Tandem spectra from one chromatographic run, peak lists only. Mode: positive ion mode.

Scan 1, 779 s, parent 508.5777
#1 65.089|51
#2 116.055|79
#3 172.120|65
#4 184.073|94
#5 228.230|92
#6 238.905|54
#7 239.967|59
#8 256.302|59
#9 257.971|59
#10 270.323|61
#11 271.329|76
#12 284.338|58
#13 288.177|68
#14 321.859|72
#15 372.218|52
#16 375.937|73
#17 421.974|77
#18 433.329|54
#19 463.299|63
#20 465.233|65
#21 465.324|69
#22 469.335|73
#23 471.108|100
#24 499.937|75
#25 504.866|72
#26 505.528|54
#27 506.222|54
#28 506.370|83

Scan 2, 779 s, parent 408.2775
#1 123.126|11
#2 125.099|11
#3 135.004|12
#4 142.121|10
#5 147.119|10
#6 168.148|10
#7 172.115|15
#8 179.186|11
#9 184.074|32
#10 184.174|11
#11 196.173|10
#12 226.216|12
#13 235.206|12
#14 240.243|9
#15 241.079|11
#16 264.275|19
#17 266.277|9
#18 270.975|9
#19 301.292|18
#20 319.302|87
#21 320.308|21
#22 321.309|12
#23 336.329|100
#24 337.333|19
#25 338.338|14
#26 368.377|10
#27 369.284|15
#28 372.307|28

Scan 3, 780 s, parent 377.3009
#1 107.970|18
#2 123.123|13
#3 128.957|10
#4 149.027|21
#5 158.963|9
#6 165.084|6
#7 184.078|12
#8 184.887|6
#9 200.016|9
#10 226.957|5
#11 243.949|8
#12 306.894|7
#13 321.145|10
#14 331.220|8
#15 332.155|6
#16 335.260|7
#17 337.205|10
#18 345.164|6
#19 359.327|12
#20 375.375|10
#21 375.405|13
#22 377.306|100

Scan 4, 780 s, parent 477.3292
#1 118.055|26
#2 135.004|50
#3 166.023|31
#4 172.118|34
#5 173.085|34
#6 179.183|27
#7 184.892|24
#8 185.892|20
#9 205.201|24
#10 214.970|23
#11 226.247|21
#12 253.883|27
#13 270.976|21
#14 313.255|31
#15 324.919|31
#16 343.196|20
#17 381.965|29
#18 406.345|20
#19 409.164|27
#20 434.266|22
#21 439.136|24
#22 449.236|35
#23 474.443|35
#24 475.109|70
#25 475.184|20
#26 475.319|100
#27 475.352|57
#28 475.400|23

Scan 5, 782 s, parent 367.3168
#1 184.889|6
#2 197.984|5
#3 270.886|5
#4 322.255|6
#5 323.224|3
#6 324.334|6
#7 327.230|5
#8 329.234|4
#9 352.296|6
#10 357.420|3
#11 365.012|4
#12 365.132|14
#13 365.202|3
#14 367.317|100

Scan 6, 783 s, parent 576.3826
#1 108.081|2
#2 136.113|2
#3 150.124|2
#4 156.958|2
#5 172.122|2
#6 173.083|2
#7 206.889|3
#8 217.946|2
#9 226.178|2
#10 232.128|3
#11 241.088|3
#12 245.197|2
#13 254.147|2
#14 263.205|2
#15 336.334|2
#16 339.068|2
#17 355.286|2
#18 380.776|2
#19 390.019|3
#20 435.311|3
#21 541.379|2
#22 566.385|2
#23 571.812|2
#24 573.388|2
#25 574.402|6
#26 574.422|3
#27 574.554|3
#28 576.384|100

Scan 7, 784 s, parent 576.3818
#1 135.003|4
#2 148.954|5
#3 150.126|4
#4 151.131|3
#5 158.964|4
#6 200.121|4
#7 208.024|4
#8 252.161|4
#9 287.158|3
#10 336.332|4
#11 341.799|4
#12 356.289|4
#13 391.333|3
#14 420.217|3
#15 464.322|3
#16 502.216|3
#17 510.242|3
#18 515.437|3
#19 517.368|3
#20 537.311|28
#21 538.314|11
#22 539.311|3
#23 560.489|3
#24 565.409|4
#25 573.385|4
#26 574.398|4
#27 574.522|3
#28 576.384|100

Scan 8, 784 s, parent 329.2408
#1 105.069|11
#2 119.083|7
#3 123.111|10
#4 163.144|10
#5 173.148|9
#6 174.161|6
#7 192.180|6
#8 229.042|9
#9 251.066|7
#10 267.266|10
#11 268.277|16
#12 269.084|4
#13 270.094|6
#14 270.241|9
#15 271.050|8
#16 283.342|4
#17 285.269|4
#18 285.827|6
#19 286.280|27
#20 303.289|6
#21 307.676|10
#22 313.160|4
#23 327.121|8
#24 327.226|12
#25 329.242|100

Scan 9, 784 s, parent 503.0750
#1 116.051|16
#2 172.115|100
#3 173.119|13
#4 174.114|5
#5 461.344|4
#6 503.073|20

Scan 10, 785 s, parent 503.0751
#1 116.052|20
#2 172.115|100
#3 173.118|9
#4 174.112|5
#5 441.135|7
#6 461.333|5
#7 503.079|11

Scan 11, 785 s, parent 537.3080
#1 158.959|4
#2 217.106|4
#3 260.943|4
#4 265.960|4
#5 270.972|4
#6 271.319|3
#7 274.271|4
#8 282.318|4
#9 284.291|4
#10 284.338|3
#11 285.302|4
#12 331.249|5
#13 333.189|3
#14 360.331|4
#15 379.189|4
#16 380.302|4
#17 401.800|4
#18 460.432|5
#19 467.355|3
#20 472.908|4
#21 490.101|3
#22 493.327|10
#23 495.287|3
#24 495.340|3
#25 498.370|4
#26 503.328|3
#27 535.593|4
#28 537.312|100

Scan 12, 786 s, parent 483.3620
#1 107.963|13
#2 135.000|12
#3 157.080|12
#4 198.110|9
#5 219.146|17
#6 229.012|12
#7 240.261|11
#8 285.299|12
#9 307.163|11
#10 339.277|12
#11 361.337|9
#12 384.318|11
#13 401.074|12
#14 421.381|12
#15 440.287|13
#16 441.311|11
#17 445.296|13
#18 445.350|10
#19 451.800|14
#20 463.812|10
#21 465.498|10
#22 480.551|100
#23 480.827|13
#24 481.314|24
#25 481.365|14
#26 481.556|74
#27 481.844|12
#28 483.365|93

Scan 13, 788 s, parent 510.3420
#1 226.951|9
#2 282.315|4
#3 336.919|4
#4 340.120|4
#5 345.899|4
#6 373.213|4
#7 404.905|4
#8 408.795|4
#9 427.321|4
#10 445.803|4
#11 467.295|5
#12 471.109|4
#13 472.241|4
#14 475.308|4
#15 477.354|4
#16 504.681|4
#17 507.349|4
#18 507.404|4
#19 508.250|4
#20 508.319|4
#21 508.580|87
#22 508.766|5
#23 510.346|100

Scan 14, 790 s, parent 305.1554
#1 105.073|7
#2 212.233|7
#3 290.245|8
#4 305.155|100

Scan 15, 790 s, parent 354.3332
#1 101.080|13
#2 113.084|12
#3 125.004|10
#4 129.068|11
#5 135.003|11
#6 158.964|9
#7 161.134|8
#8 184.073|84
#9 185.074|11
#10 186.077|16
#11 219.986|8
#12 239.241|12
#13 256.254|9
#14 264.269|57
#15 265.272|9
#16 266.281|12
#17 312.318|9
#18 314.288|11
#19 330.875|10
#20 331.299|19
#21 338.335|14
#22 343.279|14
#23 343.789|10
#24 344.779|8
#25 349.320|11
#26 352.321|9
#27 352.367|10
#28 354.336|100

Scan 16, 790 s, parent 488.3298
#1 90.985|8
#2 135.002|5
#3 148.979|5
#4 157.143|4
#5 158.102|6
#6 187.140|6
#7 200.958|7
#8 216.925|6
#9 226.945|8
#10 231.919|7
#11 259.207|4
#12 352.897|7
#13 375.859|6
#14 389.764|6
#15 422.902|7
#16 431.338|4
#17 445.321|4
#18 446.342|4
#19 447.318|4
#20 447.365|4
#21 449.309|5
#22 450.337|4
#23 477.833|6
#24 486.135|8
#25 486.356|5
#26 486.407|4
#27 486.499|5
#28 488.332|100

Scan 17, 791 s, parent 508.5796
#1 200.951|3
#2 254.245|5
#3 256.264|4
#4 256.299|4
#5 257.307|3
#6 270.309|7
#7 270.968|5
#8 284.332|4
#9 284.812|5
#10 336.924|5
#11 370.906|4
#12 384.353|5
#13 396.298|4
#14 419.850|3
#15 438.506|3
#16 440.951|3
#17 447.365|4
#18 474.797|4
#19 483.545|3
#20 487.817|4
#21 505.388|5
#22 505.563|4
#23 506.279|5
#24 506.321|6
#25 506.387|5
#26 506.417|3
#27 506.763|4
#28 508.582|100

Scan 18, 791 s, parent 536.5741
#1 130.127|11
#2 174.942|11
#3 177.046|10
#4 184.906|9
#5 267.094|11
#6 281.296|11
#7 284.292|24
#8 286.046|10
#9 301.148|12
#10 326.337|9
#11 331.108|10
#12 340.362|10
#13 364.978|10
#14 371.754|11
#15 451.241|9
#16 459.323|13
#17 477.320|13
#18 493.332|11
#19 497.291|10
#20 497.367|9
#21 501.343|10
#22 505.446|10
#23 518.564|11
#24 533.364|10
#25 533.973|10
#26 534.350|11
#27 534.594|13
#28 536.577|100

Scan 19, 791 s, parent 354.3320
#1 96.081|16
#2 99.044|13
#3 113.082|19
#4 124.997|33
#5 131.134|14
#6 171.005|19
#7 184.072|100
#8 185.076|38
#9 186.180|12
#10 194.194|17
#11 198.865|16
#12 218.927|18
#13 226.951|14
#14 242.156|19
#15 247.249|14
#16 256.261|19
#17 258.265|11
#18 264.267|83
#19 265.267|38
#20 288.914|12
#21 311.876|14
#22 312.325|61
#23 313.206|16
#24 313.334|22
#25 314.295|15
#26 315.255|13
#27 338.346|13
#28 352.254|14

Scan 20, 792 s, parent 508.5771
#1 135.003|4
#2 171.975|4
#3 172.119|5
#4 201.161|3
#5 218.922|4
#6 230.929|5
#7 234.948|3
#8 260.949|4
#9 270.313|4
#10 285.181|4
#11 311.300|3
#12 312.956|3
#13 327.183|4
#14 330.850|5
#15 371.075|3
#16 374.252|6
#17 430.173|4
#18 447.301|5
#19 448.270|3
#20 465.343|3
#21 465.906|4
#22 471.330|4
#23 481.844|3
#24 502.114|4
#25 505.276|3
#26 505.469|4
#27 506.359|4
#28 508.581|100

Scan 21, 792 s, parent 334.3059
#1 150.125|14
#2 200.953|12
#3 264.990|14
#4 265.956|7
#5 275.891|12
#6 334.306|100

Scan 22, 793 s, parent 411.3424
#1 113.135|6
#2 115.057|9
#3 134.998|8
#4 135.100|6
#5 162.951|9
#6 173.080|7
#7 184.074|8
#8 187.105|4
#9 231.101|6
#10 249.998|8
#11 256.988|4
#12 260.953|8
#13 264.268|16
#14 287.242|7
#15 298.952|4
#16 302.870|7
#17 326.305|11
#18 365.910|5
#19 369.206|7
#20 371.155|7
#21 371.270|7
#22 389.277|10
#23 404.165|8
#24 409.198|5
#25 409.250|17
#26 409.311|8
#27 411.346|100

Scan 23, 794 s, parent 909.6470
#1 129.993|20
#2 150.125|15
#3 158.963|17
#4 217.109|14
#5 226.949|27
#6 255.939|15
#7 270.968|14
#8 310.929|18
#9 314.990|17
#10 338.965|18
#11 365.898|15
#12 393.292|16
#13 433.129|17
#14 460.880|17
#15 494.574|14
#16 572.587|14
#17 579.236|19
#18 654.614|14
#19 666.466|18
#20 670.871|16
#21 725.549|14
#22 751.021|16
#23 836.826|15
#24 837.693|19
#25 838.693|19
#26 840.659|18
#27 843.795|17
#28 909.641|100

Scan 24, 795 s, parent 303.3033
#1 163.111|64
#2 227.176|64
#3 240.156|35
#4 301.157|51
#5 303.302|100

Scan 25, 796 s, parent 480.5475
#1 133.060|4
#2 156.136|5
#3 172.029|5
#4 174.001|5
#5 184.006|5
#6 186.053|7
#7 190.013|4
#8 195.102|5
#9 200.011|5
#10 212.057|5
#11 228.233|6
#12 235.210|5
#13 240.094|5
#14 255.128|4
#15 256.293|4
#16 257.310|4
#17 280.069|5
#18 282.131|6
#19 374.375|5
#20 394.262|24
#21 413.265|6
#22 414.269|4
#23 436.333|5
#24 436.974|7
#25 439.265|4
#26 478.338|12
#27 478.486|5
#28 480.550|100

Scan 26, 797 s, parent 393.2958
#1 109.103|5
#2 149.023|43
#3 149.056|3
#4 150.025|8
#5 151.030|7
#6 167.039|4
#7 168.038|5
#8 170.007|5
#9 255.933|3
#10 264.799|3
#11 265.713|2
#12 280.163|5
#13 311.265|4
#14 321.317|5
#15 338.343|3
#16 350.267|4
#17 350.922|6
#18 350.956|4
#19 362.321|3
#20 363.151|4
#21 390.696|3
#22 391.192|5
#23 391.267|4
#24 391.323|5
#25 393.296|100

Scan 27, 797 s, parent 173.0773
#1 98.960|10
#2 132.070|8
#3 135.000|9
#4 135.107|8
#5 145.079|10
#6 160.100|7
#7 173.078|100

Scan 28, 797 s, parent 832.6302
#1 125.058|4
#2 146.979|5
#3 173.078|5
#4 184.073|17
#5 293.008|5
#6 295.227|5
#7 301.155|4
#8 360.320|6
#9 365.150|4
#10 447.331|4
#11 451.407|4
#12 479.353|4
#13 490.877|4
#14 493.295|5
#15 493.324|4
#16 494.567|13
#17 495.297|100
#18 495.492|5
#19 495.565|6
#20 496.300|37
#21 497.306|6
#22 513.303|5
#23 557.845|5
#24 634.882|6
#25 646.478|5
#26 648.559|5
#27 652.597|17
#28 831.069|5

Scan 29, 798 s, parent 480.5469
#1 123.118|3
#2 149.984|3
#3 167.992|4
#4 182.076|3
#5 212.237|4
#6 228.266|3
#7 237.272|4
#8 242.283|3
#9 255.103|4
#10 256.293|3
#11 270.975|3
#12 284.298|3
#13 326.197|4
#14 343.222|4
#15 381.330|3
#16 394.259|5
#17 394.391|3
#18 396.253|3
#19 401.334|3
#20 415.268|3
#21 437.290|3
#22 439.386|4
#23 464.370|3
#24 477.329|7
#25 477.482|3
#26 477.521|3
#27 478.337|6
#28 480.550|100

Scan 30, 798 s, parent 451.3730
#1 282.279|100
#2 283.283|18
#3 310.312|9
#4 328.320|5
#5 449.263|13
#6 449.340|5
#7 451.375|11

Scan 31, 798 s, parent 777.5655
#1 135.003|10
#2 146.985|11
#3 158.969|9
#4 167.974|7
#5 195.119|7
#6 216.921|7
#7 218.984|8
#8 226.949|14
#9 271.978|9
#10 311.918|7
#11 313.252|8
#12 337.929|10
#13 360.329|8
#14 365.248|8
#15 378.891|8
#16 440.371|7
#17 496.844|9
#18 577.241|8
#19 597.490|8
#20 642.865|9
#21 666.471|8
#22 712.669|8
#23 716.090|7
#24 725.559|11
#25 772.100|8
#26 774.524|9
#27 775.570|8
#28 777.566|100

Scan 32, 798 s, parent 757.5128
#1 135.002|12
#2 146.983|13
#3 162.137|9
#4 164.010|12
#5 184.074|100
#6 185.079|9
#7 200.950|13
#8 217.105|11
#9 226.903|12
#10 309.977|12
#11 339.185|11
#12 349.950|10
#13 360.324|9
#14 362.928|11
#15 365.134|9
#16 410.766|10
#17 418.285|12
#18 422.303|11
#19 473.082|11
#20 475.388|9
#21 499.393|12
#22 723.389|11
#23 753.445|11
#24 753.560|12
#25 754.549|10
#26 754.976|11
#27 755.583|11
#28 757.518|42

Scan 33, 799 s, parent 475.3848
#1 107.084|3
#2 107.965|2
#3 135.004|2
#4 136.004|2
#5 150.125|2
#6 154.962|2
#7 155.027|2
#8 166.081|2
#9 172.121|3
#10 200.951|3
#11 216.919|2
#12 231.213|2
#13 249.070|2
#14 270.982|8
#15 305.133|2
#16 310.311|3
#17 338.185|2
#18 361.193|2
#19 408.156|2
#20 435.344|3
#21 468.113|2
#22 472.258|5
#23 472.433|2
#24 472.480|2
#25 473.107|5
#26 473.248|15
#27 473.567|2
#28 475.387|100

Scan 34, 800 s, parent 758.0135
#1 108.089|12
#2 111.116|14
#3 146.986|13
#4 150.128|12
#5 158.963|13
#6 172.126|11
#7 184.074|100
#8 216.951|11
#9 226.954|20
#10 227.951|13
#11 270.975|16
#12 307.268|11
#13 330.239|10
#14 332.217|11
#15 335.125|11
#16 336.873|10
#17 371.927|10
#18 448.928|10
#19 456.844|12
#20 481.216|11
#21 551.503|14
#22 626.804|10
#23 673.647|11
#24 689.499|10
#25 714.620|13
#26 754.568|11
#27 755.046|12
#28 758.024|37

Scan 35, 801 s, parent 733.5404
#1 131.005|8
#2 150.126|9
#3 184.071|14
#4 200.956|15
#5 226.945|16
#6 244.982|8
#7 259.932|7
#8 266.259|8
#9 275.165|8
#10 310.921|8
#11 341.204|8
#12 393.198|8
#13 406.032|8
#14 419.272|9
#15 463.884|9
#16 479.358|10
#17 553.922|10
#18 582.902|8
#19 590.577|16
#20 598.827|8
#21 662.619|8
#22 667.474|8
#23 674.537|9
#24 687.870|8
#25 729.561|10
#26 731.456|8
#27 731.585|16
#28 733.546|100

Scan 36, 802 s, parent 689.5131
#1 150.127|8
#2 165.143|9
#3 193.015|7
#4 208.165|8
#5 212.057|8
#6 216.921|13
#7 217.101|8
#8 270.982|10
#9 280.269|8
#10 280.896|7
#11 303.151|7
#12 304.918|7
#13 352.890|9
#14 355.182|7
#15 358.230|9
#16 359.191|8
#17 489.873|7
#18 494.903|8
#19 531.369|9
#20 549.491|15
#21 551.555|7
#22 551.882|8
#23 603.531|8
#24 621.906|8
#25 685.419|10
#26 686.443|20
#27 687.606|7
#28 689.515|100

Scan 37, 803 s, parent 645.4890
#1 109.030|7
#2 135.003|9
#3 150.128|8
#4 173.080|6
#5 189.130|6
#6 217.115|5
#7 226.944|5
#8 260.891|6
#9 296.898|5
#10 309.998|6
#11 315.001|5
#12 323.192|6
#13 345.208|8
#14 357.202|5
#15 359.220|9
#16 379.913|5
#17 402.942|5
#18 403.017|5
#19 576.881|5
#20 603.178|6
#21 603.310|5
#22 610.802|7
#23 615.430|5
#24 629.456|5
#25 642.421|6
#26 643.431|8
#27 643.498|5
#28 645.492|100

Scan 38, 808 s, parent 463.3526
#1 107.971|4
#2 135.005|10
#3 150.130|6
#4 158.961|8
#5 166.979|4
#6 175.951|8
#7 200.949|6
#8 226.952|14
#9 240.187|7
#10 243.939|6
#11 258.905|6
#12 260.930|7
#13 261.049|8
#14 270.058|4
#15 270.979|6
#16 282.281|6
#17 349.224|7
#18 393.209|5
#19 393.320|4
#20 422.284|6
#21 424.963|6
#22 425.287|7
#23 443.324|4
#24 460.167|5
#25 460.336|5
#26 460.384|16
#27 461.337|34
#28 463.352|100

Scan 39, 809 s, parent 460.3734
#1 107.965|35
#2 120.078|48
#3 129.990|30
#4 134.998|27
#5 158.959|30
#6 206.086|40
#7 210.189|71
#8 226.948|30
#9 255.936|32
#10 260.891|57
#11 288.920|40
#12 291.123|25
#13 323.900|35
#14 347.177|45
#15 389.245|54
#16 390.278|37
#17 394.876|38
#18 404.245|30
#19 411.318|50
#20 417.163|44
#21 417.334|32
#22 423.360|32
#23 452.781|33
#24 457.324|40
#25 457.358|47
#26 458.316|33
#27 458.465|27
#28 460.377|100

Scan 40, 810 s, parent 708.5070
#1 135.003|8
#2 146.979|7
#3 184.074|16
#4 185.078|11
#5 216.922|7
#6 270.975|9
#7 337.103|7
#8 363.166|13
#9 437.881|9
#10 439.207|21
#11 440.210|12
#12 495.265|84
#13 496.269|45
#14 550.022|7
#15 551.323|33
#16 552.332|28
#17 552.475|8
#18 553.331|10
#19 607.387|24
#20 608.391|11
#21 663.455|94
#22 663.529|16
#23 663.648|7
#24 664.460|54
#25 665.465|14
#26 704.578|11
#27 705.457|8
#28 708.508|100

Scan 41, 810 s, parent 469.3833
#1 95.087|5
#2 109.099|5
#3 120.076|4
#4 172.121|5
#5 184.890|5
#6 200.953|5
#7 203.108|4
#8 226.948|4
#9 230.249|5
#10 240.264|4
#11 255.233|4
#12 265.966|6
#13 271.969|4
#14 284.903|4
#15 288.877|2
#16 336.913|4
#17 354.316|5
#18 429.278|3
#19 436.338|6
#20 454.359|4
#21 463.769|3
#22 466.443|4
#23 466.532|30
#24 467.348|7
#25 467.381|5
#26 467.430|3
#27 467.536|30
#28 469.389|100

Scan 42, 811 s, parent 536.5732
#1 107.963|5
#2 129.123|4
#3 132.987|4
#4 158.145|4
#5 200.950|4
#6 205.079|5
#7 210.923|4
#8 216.918|4
#9 264.268|3
#10 271.090|4
#11 278.284|3
#12 282.322|4
#13 284.294|12
#14 285.293|4
#15 286.302|10
#16 300.313|4
#17 326.334|4
#18 330.934|3
#19 340.359|3
#20 341.366|3
#21 406.369|3
#22 422.850|4
#23 471.111|4
#24 472.087|3
#25 478.348|3
#26 493.350|5
#27 534.617|5
#28 536.578|100

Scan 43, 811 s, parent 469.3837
#1 129.986|9
#2 135.001|11
#3 184.882|8
#4 188.040|10
#5 200.945|10
#6 231.247|10
#7 242.289|9
#8 250.918|11
#9 265.967|10
#10 268.938|10
#11 268.967|8
#12 283.256|8
#13 301.173|7
#14 368.263|8
#15 385.232|9
#16 389.965|11
#17 404.930|8
#18 409.843|9
#19 425.296|8
#20 427.306|8
#21 429.279|9
#22 429.320|8
#23 466.452|14
#24 466.532|27
#25 467.340|15
#26 467.402|12
#27 467.537|18
#28 469.387|100

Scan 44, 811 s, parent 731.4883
#1 135.010|5
#2 158.962|4
#3 184.076|14
#4 200.953|5
#5 217.104|17
#6 401.035|4
#7 409.815|5
#8 417.835|5
#9 446.419|4
#10 496.257|4
#11 497.266|4
#12 525.910|6
#13 581.370|5
#14 587.567|5
#15 607.385|4
#16 663.449|6
#17 685.430|12
#18 686.440|100
#19 687.444|92
#20 688.447|23
#21 689.438|8
#22 690.501|4
#23 727.472|5
#24 728.553|7
#25 729.517|5
#26 729.576|5
#27 729.655|6
#28 731.494|7

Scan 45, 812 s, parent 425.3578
#1 115.960|10
#2 123.116|10
#3 135.001|19
#4 150.125|7
#5 168.136|11
#6 177.163|12
#7 213.163|10
#8 225.891|11
#9 226.955|10
#10 230.165|7
#11 270.985|13
#12 287.968|13
#13 309.211|9
#14 310.840|13
#15 316.129|9
#16 324.027|9
#17 367.301|6
#18 386.988|9
#19 390.732|8
#20 406.357|11
#21 409.340|10
#22 422.445|13
#23 423.357|10
#24 425.362|100

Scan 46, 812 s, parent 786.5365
#1 122.096|68
#2 123.091|27
#3 124.086|38
#4 125.087|15
#5 184.073|43
#6 190.922|18
#7 209.129|17
#8 226.950|22
#9 265.954|15
#10 313.890|17
#11 326.877|15
#12 357.199|15
#13 368.958|16
#14 404.854|21
#15 451.356|22
#16 515.879|17
#17 552.354|15
#18 583.875|17
#19 584.768|15
#20 607.395|22
#21 614.474|16
#22 663.467|22
#23 664.451|15
#24 783.605|15
#25 783.708|15
#26 784.579|35
#27 784.632|19
#28 786.537|100

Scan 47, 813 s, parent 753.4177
#1 125.131|8
#2 135.008|10
#3 165.164|7
#4 174.955|8
#5 184.073|16
#6 200.947|11
#7 226.952|13
#8 257.246|9
#9 267.282|7
#10 430.912|9
#11 446.275|7
#12 447.285|8
#13 448.283|8
#14 478.843|7
#15 480.971|9
#16 597.469|8
#17 615.485|7
#18 683.456|7
#19 685.438|100
#20 686.438|68
#21 686.530|9
#22 687.124|8
#23 687.442|22
#24 703.449|9
#25 708.446|8
#26 750.567|11
#27 751.537|8
#28 753.417|13

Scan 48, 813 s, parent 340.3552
#1 123.124|15
#2 135.003|8
#3 154.128|10
#4 184.076|13
#5 191.855|5
#6 197.990|10
#7 202.037|10
#8 216.933|13
#9 264.268|8
#10 270.981|8
#11 284.295|11
#12 303.301|7
#13 304.306|8
#14 321.316|6
#15 322.317|8
#16 338.050|7
#17 338.104|9
#18 338.200|9
#19 338.251|6
#20 338.339|10
#21 340.356|100

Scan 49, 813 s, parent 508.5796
#1 135.000|7
#2 150.127|7
#3 151.126|10
#4 158.964|7
#5 184.979|9
#6 202.992|7
#7 216.924|7
#8 218.916|9
#9 241.274|7
#10 242.280|9
#11 248.885|9
#12 254.283|8
#13 256.299|10
#14 257.297|7
#15 294.222|7
#16 306.895|6
#17 319.300|9
#18 441.290|20
#19 442.300|11
#20 442.340|7
#21 442.952|8
#22 464.365|16
#23 466.323|9
#24 492.545|7
#25 505.420|7
#26 506.243|7
#27 506.369|7
#28 508.582|100

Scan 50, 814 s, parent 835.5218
#1 146.981|5
#2 173.078|100
#3 174.081|10
#4 175.125|6
#5 685.445|7

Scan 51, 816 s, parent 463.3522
#1 189.056|5
#2 193.001|3
#3 200.947|3
#4 219.871|4
#5 243.939|4
#6 260.917|4
#7 264.268|3
#8 270.962|3
#9 282.282|4
#10 311.085|4
#11 317.177|5
#12 325.209|3
#13 326.895|3
#14 352.807|4
#15 393.288|5
#16 394.216|4
#17 398.988|4
#18 405.042|4
#19 421.352|4
#20 422.350|3
#21 442.834|4
#22 447.415|3
#23 457.971|3
#24 460.330|5
#25 461.342|16
#26 461.428|3
#27 461.496|4
#28 463.356|100

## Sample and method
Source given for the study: mixed oral bacterial isolates
Mass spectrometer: maXis
Material: biofilm extract
Study: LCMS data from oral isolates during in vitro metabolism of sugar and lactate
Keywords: oral bacteria
MassIVE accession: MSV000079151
